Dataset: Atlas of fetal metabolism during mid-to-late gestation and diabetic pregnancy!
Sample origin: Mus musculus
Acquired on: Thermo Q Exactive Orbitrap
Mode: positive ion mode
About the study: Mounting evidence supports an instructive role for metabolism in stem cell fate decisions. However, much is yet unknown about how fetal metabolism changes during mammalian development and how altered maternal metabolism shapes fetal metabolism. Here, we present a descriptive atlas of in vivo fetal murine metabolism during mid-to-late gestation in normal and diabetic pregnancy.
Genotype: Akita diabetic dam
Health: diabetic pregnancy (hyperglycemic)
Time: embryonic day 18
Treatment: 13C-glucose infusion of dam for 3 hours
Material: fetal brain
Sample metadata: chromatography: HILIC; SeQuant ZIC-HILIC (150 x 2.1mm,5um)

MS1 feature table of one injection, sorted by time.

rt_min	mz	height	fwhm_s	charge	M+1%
8.99	262.139	4.7e4	19	-	-
8.99	214.014	4.5e4	19	-	-
8.99	209.059	4.1e4	28	-	-
8.99	261.120	3.5e4	38	-	-
8.99	217.082	3.3e4	22	-	-
8.99	344.058	2.5e4	13	-	-
8.99	646.194	2.5e4	19	-	-
8.99	329.156	2.1e4	13	-	-
8.99	490.072	2.0e4	16	-	-
8.99	262.150	1.9e4	22	-	-
8.99	335.103	1.4e4	19	-	-
8.99	290.268	1.1e4	22	-	-
9.04	221.076	1.3e5	22	-	-
9.04	248.087	1.1e5	15	-	-
9.04	335.073	1.0e5	19	-	-
9.04	122.081	8.7e4	258	-	-
9.04	142.031	7.9e4	28	-	-
9.04	203.130	7.4e4	28	-	-
9.04	522.202	6.4e4	31	1	23
9.04	422.978	6.2e4	15	-	-
9.04	184.005	6.2e4	28	-	-
9.04	271.105	5.5e4	31	-	-
9.04	465.077	5.2e4	16	-	-
9.04	203.022	4.9e4	22	-	-
9.04	522.041	4.6e4	15	-	-
9.04	545.985	4.4e4	12	-	-
9.04	202.973	4.1e4	22	-	-
9.04	305.108	4.0e4	19	-	-
9.04	380.157	3.3e4	19	-	-
9.04	471.093	3.3e4	12	-	-
9.04	281.029	3.1e4	19	-	-
9.04	246.133	2.6e4	142	-	-
9.04	442.035	2.5e4	12	-	-
9.04	706.655	2.4e4	35	-	-
9.04	311.090	2.3e4	25	-	-
9.04	291.112	2.1e4	44	-	-
9.04	293.170	2.0e4	12	-	-
9.04	190.118	1.9e4	12	-	-
9.04	134.027	1.8e4	13	-	-
9.04	256.263	1.4e4	57	-	-
9.04	93.065	1.3e4	47	-	-
9.09	212.084	1.4e5	142	-	-
9.09	285.120	9.4e4	22	-	-
9.09	233.113	8.2e4	19	-	-
9.09	149.083	7.6e4	38	-	-
9.09	142.045	7.1e4	28	-	-
9.09	543.074	6.4e4	19	-	-
9.09	106.050	6.0e4	22	-	-
9.09	304.078	5.8e4	22	-	-
9.09	330.074	5.2e4	22	-	-
9.09	212.117	4.2e4	66	-	-
9.09	270.064	3.7e4	19	-	-
9.09	476.092	3.6e4	12	-	-
9.09	301.070	3.0e4	28	-	-
9.09	500.967	2.9e4	12	-	-
9.09	502.943	2.8e4	12	-	-
9.09	386.146	2.6e4	16	-	-
9.09	284.133	2.1e4	22	-	-
9.09	156.099	2.1e4	60	-	-
9.09	322.089	2.0e4	12	-	-
9.09	497.056	2.0e4	12	-	-
9.09	247.048	2.0e4	50	-	-
9.09	308.033	2.0e4	44	-	-
9.09	308.151	1.9e4	25	-	-
9.09	233.059	1.8e4	19	-	-
9.09	143.106	1.1e4	34	-	-
9.14	76.040	2.0e5	25	-	-
9.14	402.055	1.9e5	22	1	18
9.14	256.102	1.8e5	16	-	-
9.14	279.047	1.5e5	16	-	-
9.14	617.948	1.1e5	35	-	-
9.14	389.131	8.3e4	22	-	-
9.14	202.977	7.6e4	19	-	-
9.14	184.066	6.6e4	19	-	-
9.14	299.969	6.1e4	22	-	-
9.14	457.925	4.3e4	16	-	-
9.14	617.697	3.7e4	31	-	-
9.14	112.051	3.3e4	25	-	-
9.14	351.187	3.2e4	22	-	-
9.14	285.093	3.1e4	28	-	-
9.14	618.449	3.1e4	28	-	-
9.14	308.235	3.1e4	34	-	-
9.14	181.070	2.7e4	12	-	-
9.14	109.029	2.6e4	16	-	-
9.14	333.086	2.6e4	25	-	-
9.14	729.104	2.4e4	12	-	-
9.14	161.128	2.3e4	31	-	-
9.14	261.985	2.2e4	19	-	-
9.14	179.048	2.2e4	28	-	-
9.14	276.074	2.1e4	22	-	-
9.14	186.107	2.1e4	34	-	-
9.14	203.091	2.0e4	16	-	-
9.14	403.003	1.9e4	12	-	-
9.14	405.065	1.9e4	12	-	-
9.14	104.044	1.9e4	41	-	-
9.14	238.092	1.7e4	25	-	-
9.14	540.011	1.5e4	16	-	-
9.14	171.172	1.4e4	38	-	-
9.14	452.321	1.3e4	47	-	-
9.14	117.066	1.3e4	50	-	-
